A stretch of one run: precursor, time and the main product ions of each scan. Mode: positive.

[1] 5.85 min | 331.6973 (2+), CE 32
strong (>30%): 331.7004 110.0708 84.0808 322.6914
medium (5-30%): 244.1679 175.1197 70.0653 156.0770 313.6846 248.6794 76.0392 130.0489 72.0805 302.7106 112.1123 84.0448 322.1347 300.6856 313.1827 186.1264 288.7570 130.0857 169.0256 147.0764 276.6958 96.4460 94.9126 86.5458 300.1919 449.5081 69.0699 90.6582

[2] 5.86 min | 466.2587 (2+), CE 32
strong (>30%): 203.1024 231.0977 701.4186 261.1557 129.1025 74.0601 140.0709
medium (5-30%): 72.0808 360.2250 84.0444 243.1360 215.1398 168.0658 102.0551 185.0918 572.3802 459.2947 86.0965 147.1133 84.0807 226.1186 360.1366 342.2052 702.4283 244.1317 101.0709 209.0916 130.0865 213.0870 110.0716 259.0918 185.1643 204.1063 457.2501 213.1592 159.0775

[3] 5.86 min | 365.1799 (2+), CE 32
strong (>30%): 70.0652 336.1855 313.1834 501.2057
medium (5-30%): 229.1547 336.6867 341.6941 70.0290 304.1788 484.1776 123.0446 313.6861 299.6345 281.1763 165.0548 387.1644 110.0714 327.1833 342.1896 355.6935 352.2491 147.0442 290.1824 84.0812 291.1195 119.0495 304.6761 502.2071 334.2369 386.1797 456.1859 319.1857 112.0870 356.1909
weak (<5%): 88.0397 281.6755

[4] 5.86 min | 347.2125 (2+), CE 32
strong (>30%): 84.0809 347.2162 338.7047
medium (5-30%): 338.2034 156.0775 110.0724 547.3132 329.6937 112.1120 129.1392 319.0995 129.1033 84.0449 106.0504 301.0853 213.0975 56.4185 100.9277 448.0844 86.0969 310.6811

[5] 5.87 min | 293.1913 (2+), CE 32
strong (>30%): 270.1888 293.1936 270.6899
medium (5-30%): 110.0714 95.0605 261.1841 430.3065 252.1793
weak (<5%): 284.1889 248.9014 83.0607 261.6861 136.0754 252.6805 336.2574 104.0605 222.1604 270.1283 262.6847 179.3027 225.1392 136.4537 50.0758

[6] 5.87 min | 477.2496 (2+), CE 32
strong (>30%): 110.0715 432.2730 84.0813
medium (5-30%): 129.1022 86.0968 84.0442 70.0653 72.0806 459.2939 201.1240 224.1539 88.0398 203.1043 120.0812 156.0778 130.0868 101.0717 147.0775 462.2436 83.0604 433.5508 102.0546 468.7311 130.0509 414.2646 231.1010 433.2875 175.1178 84.0922 119.3151 87.0553 136.0749 119.3316
weak (<5%): 396.0832 93.0432 84.0352

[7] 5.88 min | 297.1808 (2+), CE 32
strong (>30%): 299.0616
medium (5-30%): 283.0304 281.0513 288.1750 300.0628 84.0810 265.0199
weak (<5%): 266.9940 288.6743 279.1698 73.0467 297.1802 285.0442 91.0571 225.0432 154.1219 74.7604 284.0309 279.6658

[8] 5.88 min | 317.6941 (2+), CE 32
strong (>30%): 110.0715 317.6938 84.0808 308.6891 299.6833
medium (5-30%): 284.1715 315.1945 309.1917 156.0768 266.1605 129.1020 297.1861 130.0869 424.2623 147.1134 290.6813 300.1844 333.2038 249.1352 185.0968 213.1263 442.2691
weak (<5%): 470.2718 285.1728 279.1758 159.1158 201.1275 488.2818 248.1495 157.1016 425.2626 291.1767 138.0662 81.0697 93.0692 261.1642

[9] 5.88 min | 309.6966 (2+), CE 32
strong (>30%): 309.6968 84.0808 278.1806
medium (5-30%): 256.1859 334.2372 264.1829 110.0715 287.1870 278.6821 130.0862 286.6940 255.1786 264.6842 287.6889 156.0761 256.6879 489.3086 463.3149
weak (<5%): 277.6887 222.1597 443.3027 335.2422 481.3284 247.1810 300.6924 220.1326 255.6814 445.3144 316.2284 85.0645 160.0867 464.3199 95.0612 301.1895 83.0603 436.3082

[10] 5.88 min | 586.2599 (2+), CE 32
strong (>30%): 586.2607 201.1235
medium (5-30%): 110.0715 86.0965 462.2458 175.1192 577.2690 472.2055 253.0925 714.3331 943.4053 156.1022 577.7488 141.1024 229.1189 357.6707 120.0811 472.7055
weak (<5%): 528.7478 88.0394 578.2572 276.1678 829.3560 183.1128 158.0925 202.1270 87.0554 130.0659 534.2352 112.0872 944.4001 129.1019 463.6900 159.0934 529.2472 225.0968

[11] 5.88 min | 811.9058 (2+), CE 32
strong (>30%): 802.9014 742.8834 803.4053 743.3724 120.0809 784.8909
medium (5-30%): 785.3944 775.8880 129.1024 803.9078 769.8868 811.9073 776.3812 793.8976 730.8832 743.8556 770.3813 751.8879 763.8861 794.3965 892.4586 731.3734 764.3814 752.3749 785.8778 253.1185 748.8809 167.0817 754.8862 616.8239 566.2473 185.0922
weak (<5%): 776.8753 314.1340 766.8871 296.1230

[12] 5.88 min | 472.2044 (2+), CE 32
strong (>30%): 472.2028 110.0714 357.6692 463.6914
medium (5-30%): 577.2740 175.1190 462.2461 253.0937 420.1739 358.1717 70.0653 130.0660 463.2019 415.1844 88.0393 455.1802 158.0926 87.0554 464.1925 235.0833 714.3351 276.1669 454.6859 397.6641 143.0446 159.0936 116.0708 578.2767 259.1403 112.0876
weak (<5%): 184.0724 274.1161 446.1680 420.6767 433.1832 350.1095

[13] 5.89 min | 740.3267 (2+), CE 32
strong (>30%): 110.0716 216.0982 193.0805 129.1021 303.1314 487.2074 106.0497 919.3649 1072.4559
medium (5-30%): 105.0663 175.0713 973.4203 157.0627 268.0904 130.0495 731.3363 877.3855 147.0763 181.0602 408.1708 187.1096 126.0556 536.7557 201.1232 853.3500 1018.4473 198.0877 120.0815 683.3094 391.1518 952.4455 286.1020 321.1435 211.0715 725.0364 734.3486

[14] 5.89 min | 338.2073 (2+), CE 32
strong (>30%): 338.2113 84.0809 110.0718 278.1812 156.0770
medium (5-30%): 112.1125 256.1845 306.6898 84.0442 278.6831 130.0870 86.0957 195.1499 329.2046 334.2373 72.0815 70.0652 463.3031 256.6884 472.1194 372.8936 335.2347 369.3463

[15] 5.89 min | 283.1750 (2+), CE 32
strong (>30%): 89.0597 133.0860 285.0112
medium (5-30%): 283.1759 301.0569 250.6582 120.0808 177.1119 241.6554 110.0717 70.0654 84.0445 259.6659 251.1617 273.6646 268.9221 156.0773 268.9835 287.1768 84.0809 242.1557 86.0965
weak (<5%): 62.7117 74.0600 129.1035 195.1211 267.0038 93.8115 133.1088 50.4377 99.6914 109.3610 108.8611

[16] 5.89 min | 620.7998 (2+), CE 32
strong (>30%): 110.0715 86.0965 620.8072 185.1647 751.3712 751.0381 757.0438 101.0711 129.1023 714.3569
medium (5-30%): 756.7113 213.1600 750.7083 757.3764 147.0766 102.0555 714.0288 751.7030 201.1232 130.0498 231.0981 156.0771 714.6947 794.7375 784.9024 140.0697 203.1037 745.3741 185.0919 794.4059 563.7838 259.0937 241.0813 213.0864 242.1504 212.1020

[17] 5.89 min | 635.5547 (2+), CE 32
strong (>30%): 110.0715 136.0758 239.1513 147.0768
medium (5-30%): 101.0710 130.0498 256.1772 369.2580 129.1024 681.3984 237.1244 553.3416 535.3374 630.8144 752.4279 209.1390 631.3134 102.0550 332.2012 167.0904 626.3089 201.1237 626.8099 310.1383 376.7231 631.0625 759.7040 223.1079 621.8264 682.3894 111.0748 614.3149 276.6855 759.3708 195.0860 200.1031

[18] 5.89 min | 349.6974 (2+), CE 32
strong (>30%): 70.0653 389.2173
medium (5-30%): 84.0805 195.1128 86.0965 110.0712 181.1152 184.0845 243.6394 331.1872 292.1641 213.1219 261.0601 361.2287 126.0547 132.1017 84.0437 83.5037 130.0862 60.3583 132.5904 97.6824 71.2387

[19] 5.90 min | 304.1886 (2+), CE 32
strong (>30%): 280.6793 248.6711 271.6740 295.1827 304.1857 257.6770
medium (5-30%): 110.0712 281.1807 287.1357 159.0936 294.6766 249.1703 263.6684 272.6723 295.6831 272.1704 84.0443 239.6661 286.1760 258.1793 286.6747 85.0279 254.6624 84.0805 240.6649 102.0547 144.0804 86.0958 277.6657 281.6852
weak (<5%): 257.1737 248.1663 280.1779 387.2728 262.6699 273.1752

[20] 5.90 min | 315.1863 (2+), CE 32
strong (>30%): 270.1887 120.0810 301.0591 293.1901 110.0720 270.6910 156.0776
medium (5-30%): 293.6914 84.0810 95.0608 261.1832 153.0411 297.1834 147.1132 283.0492 201.1267 202.5921 86.0961 130.0862 158.1527

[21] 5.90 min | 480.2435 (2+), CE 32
strong (>30%): 186.1236 72.0808 746.3687 214.1185 532.2723 110.0714
medium (5-30%): 84.0807 129.1018 647.2963 169.0970 86.0964 88.0393 127.0868 141.1022 70.0653 600.3082 84.0442 239.1513 212.1413 203.1041 460.2304 74.0603 747.3621 156.0765 605.3323 423.1809 102.0547 240.1348 435.2912 251.1397 600.7955 187.1061 462.2496 130.0502 201.1237 533.2732

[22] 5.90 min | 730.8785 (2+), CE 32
strong (>30%): 730.8824
medium (5-30%): 129.1024 120.0810 604.8245 678.3575
weak (<5%): 892.4553 664.3588 240.1342 222.1235 253.1181 678.8569 721.8780 605.3195 590.8240 185.0927 867.5187 197.1033 214.1254 314.1345 296.1238 664.8635 569.3056 722.3718 216.1351 895.5140 167.0819 566.2443 279.1452 782.4305 139.0861 1208.6376 141.1025 540.2995 354.1773 157.0967 595.8187

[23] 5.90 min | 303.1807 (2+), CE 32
strong (>30%): 303.1800 280.1776 248.1701 257.1753 271.1725
medium (5-30%): 110.0712 280.6785 248.6701 271.6716 294.1746 257.6758 239.1653
weak (<5%): 156.0775 262.1680 294.6788 386.2677 239.6617 212.1396 279.7090 114.1025 109.0630 55.0544 250.1844 249.1668 83.0601 220.1389 432.2736 93.0444 81.0698 262.6698 197.1363 368.2595 404.2830 281.1824 272.1739 450.2812

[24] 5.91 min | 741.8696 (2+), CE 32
strong (>30%): 741.8732
weak (<5%): 129.1023 733.3572 698.3541 732.8698 615.8141 120.0808 710.8719 675.3475 698.8467 616.3129 588.2305 601.8196 711.3643 689.3494 733.8322 872.4681 675.8499 185.4476 689.8431 607.3080 624.8143 701.3125 726.8629 724.3525 240.1333 666.8376 222.1228 867.5131 680.8245 782.4243 759.3777 185.4900 897.4108

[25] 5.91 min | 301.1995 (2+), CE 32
strong (>30%): 86.0964 129.1023
medium (5-30%): 488.3104 242.1859 84.0807 375.2238 199.1813 69.0701 301.2000 341.2522 283.0504 193.6407 247.1307
weak (<5%): 110.0714 72.0806 489.3138 256.1642 87.1000 130.1060 303.0546 148.0609 376.2284 102.0910 70.0650 129.1247 183.1496 210.8561 285.0289 55.0550 99.0807 78.5851

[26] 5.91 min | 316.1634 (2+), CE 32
strong (>30%): 120.0809 156.0770
medium (5-30%): 110.0714 484.2525 267.1087 207.1129 121.0844 249.0980 173.1286 101.0711 86.0964
weak (<5%): 397.2189 266.1239 162.0914 248.1150 221.1020 235.1079 284.1362 103.0542 84.0445 220.1190 485.2467 201.1230 157.0798 242.1518

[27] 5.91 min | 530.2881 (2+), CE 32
strong (>30%): 120.0810 129.1024 521.2849 84.0444 86.0966 84.0809 110.0717
medium (5-30%): 102.0549 261.1554 521.7831 106.0500 360.2277 140.0703 185.0917 147.1124 459.2923 101.0709 241.0799 226.1204 471.1653 259.0937 184.1069 667.8356 523.5981 210.1150 130.0503 213.0858 185.1656 253.1178 212.1053 523.9280 195.0762 244.1275 121.0842 324.1186 584.2647

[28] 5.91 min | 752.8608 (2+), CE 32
strong (>30%): 752.8636
medium (5-30%): 744.3507 743.8616 737.8565 744.8403 738.3479
weak (<5%): 735.3375 729.3444 722.8535 734.8426 728.8576 723.3413 742.8624 735.8367 700.8393 700.3474 722.3701 738.8358 743.3871 729.8304 393.1859 713.8412 721.8647 709.3494 745.3320 713.3561 732.3616 701.3235 110.0715 129.1022 726.3329 731.8627 626.8041 686.3434 691.8330 618.3003

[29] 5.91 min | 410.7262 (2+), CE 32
strong (>30%): 410.7291 84.0807 86.0963 110.0710
medium (5-30%): 129.1028 401.7188 102.0554 84.0445 72.0807 70.0653 315.2000 297.1128 228.1360 470.2444 130.0508 148.0616 302.7734 87.0994 392.7107 195.0871 184.1161 156.0781 229.1409 120.0795 394.9204 392.2283 169.0994 255.5156 141.1048

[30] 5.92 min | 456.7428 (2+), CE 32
strong (>30%): 201.1234 110.0714 86.0965 456.7444
medium (5-30%): 129.1022 684.3638 84.0808 229.1179 266.1616 342.6874 88.0390 141.1021 70.0652 84.0439 248.1561 565.3073 183.1128 156.1011 251.1518 385.2223 72.0808 437.2203 202.1252
weak (<5%): 569.3447 159.0753 447.7267 186.1235 120.0807 302.8072 87.0545 164.0815 187.0716 685.3735 470.2394 409.2198 184.0975

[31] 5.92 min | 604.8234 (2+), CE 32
strong (>30%): 604.8238 129.1023
medium (5-30%): 84.0808 590.8264 595.8190 591.3253 240.1341
weak (<5%): 596.3162 84.0445 222.1241 540.3019 102.0551 969.5165 214.1256 185.0921 434.2626 197.1027 157.0968 548.2810 640.3427 112.0878 581.8234 139.0862 582.3198 517.3004 141.1021 314.1337 110.0715 279.1461 195.1135 130.1059 612.3450 168.1135 391.7165 216.1349 540.8009

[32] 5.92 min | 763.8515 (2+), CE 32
strong (>30%): 763.8476
medium (5-30%): 746.3608 748.8489 754.8478 745.3611 749.3382 755.3395 733.8427 739.8440 740.3338 110.0717 710.3372 709.3429 734.3389 393.1850 667.3341 668.3336 129.1019 679.3275 680.3356
weak (<5%): 210.1125 755.8308 725.3348 724.8452 719.3250 255.1353 740.8288 718.8391 192.1015 745.8328 753.8458 749.8121 150.0909 731.3302 209.1391 728.3591

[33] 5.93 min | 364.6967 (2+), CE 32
strong (>30%): 313.1830 364.6976
medium (5-30%): 313.6850 290.1804 281.1757 110.0712 123.0438 355.6939 304.1810 120.0800 352.2501 165.0553 147.0447 119.0491 84.0806 281.6751 334.2393 304.6739 272.1714 356.1909 107.0489 84.0443 461.3088 313.2649 222.1502
weak (<5%): 346.6937 231.1146 121.0646 341.6956 333.1847 202.1102 544.8541 121.0835 106.0504 290.6748 422.6927

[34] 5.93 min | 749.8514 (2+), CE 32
strong (>30%): 749.8550
medium (5-30%): 740.8522 734.8488 725.8422 741.3375 129.1024 735.3336
weak (<5%): 719.8423 726.3293 710.8372 711.3272 720.3260 717.3380 704.8315 716.8482 731.8405 110.0716 732.3248 544.2712 706.3270 120.0817 328.0996 691.3448 688.8301 1460.7649 701.8336 695.8232 608.7953 682.3298 702.3361 529.2597 697.3355 674.8304 187.4445 374.6788 696.3351

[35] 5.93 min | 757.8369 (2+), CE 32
strong (>30%): 757.8396 748.8339
medium (5-30%): 742.8259 129.1025 742.3362 733.8278 749.3214 733.3344 748.3522 739.8228 743.3068 727.3322 371.2037 705.3122 734.3071 727.8213 240.1351 372.1875 714.3209 739.3426 120.0810 718.3276 696.3220 699.3032 740.3194 724.8077 718.8329 702.3252 711.3296 724.3199
weak (<5%): 711.8300 725.3296 730.8523 110.0717 222.1244 687.3182

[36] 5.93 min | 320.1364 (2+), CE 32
strong (>30%): 320.1365 298.1234 86.0964
medium (5-30%): 298.6243 311.1310 289.1187 84.0808 84.0443 308.0549 232.5763 290.0461 289.6122 482.1551 311.6277 354.0560 336.0498 177.0594 242.6101
weak (<5%): 254.5880 296.0911 252.1000 132.1026 233.0725 278.0813 464.1428 427.1851 270.1104 260.1974 225.0173 353.1079 335.0705 167.0123 186.0654 169.0609 329.1414 245.5827

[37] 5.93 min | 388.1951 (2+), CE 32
strong (>30%): 133.0609 231.0977
medium (5-30%): 203.1030 360.1416 87.0555 72.0807 187.0721 204.0976 129.1026 84.0810 102.0556 84.0443 473.2197 86.0965 70.0655 110.0718 358.1428 88.0397 243.1349 259.0931 140.0703
weak (<5%): 531.2996 241.0795 302.7600 116.0345 213.0882 74.0603 215.1392 232.0995 168.0667 213.1615 275.1010 74.0238 185.0910 372.1725 462.2476

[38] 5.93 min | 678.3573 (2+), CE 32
strong (>30%): 678.3580
medium (5-30%): 129.1024 120.0809 664.3602 664.8597 604.8242 669.3525
weak (<5%): 240.1345 669.8481 590.8243 605.3227 110.0719 222.1237 1208.6255 185.0924 1116.5941 595.8214 640.3343 157.0972 591.3213 214.1266 655.8583 112.0879 354.1747 540.3059 167.0815 197.1022 139.0859 517.2993 621.8138 782.4297 279.1480 102.0552 141.1030 296.1259 581.8234

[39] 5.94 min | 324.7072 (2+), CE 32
strong (>30%): 302.7134 303.2171 110.0711
medium (5-30%): 279.7095 156.0777 114.1027 86.0968 250.1866 84.0443 280.2092 84.0813 449.3423 315.7383 336.2497 279.1078 80.8059 54.4628 93.2200
weak (<5%): 60.7241

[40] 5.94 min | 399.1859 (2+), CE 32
strong (>30%): 110.0712 74.0603 203.1031 201.1234 84.0447 567.2717 86.0967 84.0809 129.1027 231.0960 133.0614 156.0781 140.0709 102.0554
medium (5-30%): 454.9221 185.0932 168.0663 88.0394 455.2566 349.2198 226.0815 155.0422 56.0502 416.9184 101.0709 438.2315 72.0806 87.0557 478.2628 568.2922 302.7732 696.3179 407.2178 550.2390 70.0651 158.0940

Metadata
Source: Homo sapiens
Instrument: Thermo Q Exactive HF-X Orbitrap
Study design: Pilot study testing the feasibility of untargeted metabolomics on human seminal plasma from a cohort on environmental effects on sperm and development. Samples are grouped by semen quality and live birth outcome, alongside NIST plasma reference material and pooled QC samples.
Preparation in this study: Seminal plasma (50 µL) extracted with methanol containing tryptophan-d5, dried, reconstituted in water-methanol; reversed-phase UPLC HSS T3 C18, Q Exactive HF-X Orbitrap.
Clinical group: low semen quality
Material: seminal plasma
Birth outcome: Not-live birth
Sample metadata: seminal quality: LSQ
Data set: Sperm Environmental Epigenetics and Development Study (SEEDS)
